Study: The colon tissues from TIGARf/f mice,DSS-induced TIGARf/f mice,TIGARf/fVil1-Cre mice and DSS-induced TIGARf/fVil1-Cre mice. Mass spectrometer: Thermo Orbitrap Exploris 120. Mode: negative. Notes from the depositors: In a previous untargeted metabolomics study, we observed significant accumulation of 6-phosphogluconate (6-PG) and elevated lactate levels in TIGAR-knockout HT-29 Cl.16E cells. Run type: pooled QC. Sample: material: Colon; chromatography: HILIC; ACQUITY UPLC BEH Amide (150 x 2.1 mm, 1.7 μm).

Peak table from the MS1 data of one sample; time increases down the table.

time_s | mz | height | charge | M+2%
151 | 827.5989 | 1.2e5 | - | -
151 | 905.5648 | 1.0e5 | - | -
151 | 398.9812 | 9.7e4 | - | -
151 | 977.5825 | 8.5e4 | 1 | 21
151 | 1024.5821 | 7.9e4 | 1 | -
151 | 796.5472 | 5.6e4 | - | -
151 | 469.0286 | 5.5e4 | - | -
151 | 482.9809 | 5.4e4 | - | -
151 | 966.5813 | 5.4e4 | - | -
151 | 527.0430 | 5.3e4 | - | -
151 | 1026.5936 | 5.1e4 | - | -
151 | 987.5627 | 5.1e4 | 1 | -
151 | 809.5820 | 4.7e4 | - | -
151 | 455.9865 | 3.8e4 | - | -
151 | 467.0305 | 3.2e4 | - | -
151 | 482.9586 | 2.9e4 | - | -
151 | 998.5055 | 2.7e4 | - | -
151 | 442.9394 | 2.7e4 | - | -
151 | 904.5652 | 2.6e4 | - | -
151 | 457.9960 | 2.5e4 | - | -
151 | 642.9927 | 2.5e4 | - | -
151 | 967.6430 | 2.5e4 | - | -
151 | 439.0231 | 2.4e4 | - | -
151 | 441.0173 | 2.2e4 | - | -
151 | 517.9503 | 2.1e4 | - | -
152 | 409.1095 | 1.8e5 | 1 | -
152 | 1020.5592 | 1.8e5 | 1 | 75
152 | 854.5841 | 1.3e5 | - | -
152 | 1002.5682 | 1.2e5 | - | -
152 | 798.5657 | 1.1e5 | - | -
152 | 471.3358 | 1.0e5 | 1 | -
152 | 481.9825 | 9.7e4 | - | -
152 | 545.0149 | 9.5e4 | 1 | 18
152 | 1044.5605 | 9.3e4 | 1 | 58
152 | 908.5550 | 9.3e4 | 1 | -
152 | 918.5472 | 8.6e4 | 1 | -
152 | 1043.5530 | 8.4e4 | - | -
152 | 445.0392 | 8.0e4 | - | -
152 | 766.5403 | 8.0e4 | - | -
152 | 451.0567 | 7.5e4 | - | -
